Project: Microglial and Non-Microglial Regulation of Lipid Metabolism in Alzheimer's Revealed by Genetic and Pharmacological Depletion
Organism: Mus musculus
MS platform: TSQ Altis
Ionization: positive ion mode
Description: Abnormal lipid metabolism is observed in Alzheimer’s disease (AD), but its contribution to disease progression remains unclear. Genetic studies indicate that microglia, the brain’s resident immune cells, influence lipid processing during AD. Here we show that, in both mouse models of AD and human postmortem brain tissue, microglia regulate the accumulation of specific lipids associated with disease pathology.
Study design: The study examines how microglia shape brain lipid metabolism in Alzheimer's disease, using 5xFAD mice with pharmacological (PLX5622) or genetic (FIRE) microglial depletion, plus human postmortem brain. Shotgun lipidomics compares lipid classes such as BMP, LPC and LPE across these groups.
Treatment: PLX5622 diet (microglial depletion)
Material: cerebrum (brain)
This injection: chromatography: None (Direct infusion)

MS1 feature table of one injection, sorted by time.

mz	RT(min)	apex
627.5	0.21	2.5e5
906.8	0.21	2.1e5
712.0	0.21	2.1e5
616.9	0.21	1.9e5
690.4	0.23	2.9e5
703.0	0.23	2.3e5
977.1	0.23	1.5e5
877.3	0.24	2.8e5
648.2	0.24	1.9e5
928.8	0.24	1.8e5
926.9	0.24	1.4e5
897.9	0.25	3.0e5
971.0	0.25	2.7e5
938.7	0.25	2.6e5
994.7	0.25	2.0e5
957.9	0.25	1.9e5
913.2	0.27	2.5e5
619.2	0.27	2.4e5
985.1	0.27	2.2e5
888.2	0.27	1.9e5
664.1	0.27	1.8e5
602.5	0.27	1.8e5
843.8	0.28	3.9e5
969.0	0.28	2.3e5
978.4	0.28	2.3e5
999.3	0.28	2.1e5
968.2	0.28	2.1e5
637.5	0.28	2.1e5
965.9	0.28	2.1e5
893.8	0.28	1.6e5
846.1	0.29	2.5e5
641.4	0.29	2.3e5
875.4	0.29	2.3e5
892.3	0.29	2.0e5
949.2	0.29	1.8e5
652.0	0.29	1.5e5
610.7	0.29	1.5e5
601.4	0.31	4.1e5
603.4	0.31	2.8e5
889.7	0.31	2.2e5
936.4	0.31	2.2e5
955.2	0.31	1.9e5
967.8	0.31	1.6e5
611.8	0.32	3.1e5
612.5	0.32	2.4e5
928.0	0.32	1.9e5
615.1	0.32	1.9e5
910.6	0.33	3.0e5
945.9	0.33	2.3e5
881.1	0.33	2.1e5
867.2	0.33	2.0e5
963.2	0.33	2.0e5
658.0	0.33	1.9e5
727.2	0.35	3.0e5
902.6	0.35	2.6e5
825.8	0.36	3.1e5
876.5	0.36	2.8e5
670.6	0.36	2.8e5
715.4	0.36	2.5e5
946.4	0.36	2.2e5
952.9	0.36	2.2e5
961.2	0.36	2.0e5
868.9	0.36	1.9e5
936.9	0.37	2.0e5
967.3	0.37	2.0e5
956.7	0.37	1.8e5
664.5	0.37	1.7e5
607.3	0.37	1.7e5
828.6	0.39	5.2e5
914.2	0.39	2.9e5
933.0	0.39	2.3e5
874.2	0.39	2.1e5
989.3	0.39	2.1e5
640.2	0.39	2.0e5
939.1	0.39	1.9e5
607.8	0.39	1.4e5
746.9	0.40	6.3e5
730.8	0.40	3.9e5
895.1	0.40	3.2e5
952.0	0.40	2.4e5
648.0	0.40	2.0e5
611.4	0.40	2.0e5
604.6	0.40	1.9e5
929.4	0.40	1.7e5
624.2	0.41	2.8e5
970.1	0.41	2.4e5
919.9	0.41	2.0e5
966.3	0.41	2.0e5
925.3	0.41	2.0e5
996.1	0.41	1.9e5
935.9	0.41	1.9e5
643.1	0.41	1.7e5
628.6	0.41	1.5e5
972.1	0.43	2.2e5
826.5	0.44	4.4e5
896.6	0.44	3.5e5
891.3	0.44	2.7e5
898.1	0.44	2.4e5
927.5	0.44	2.4e5
931.5	0.44	2.3e5
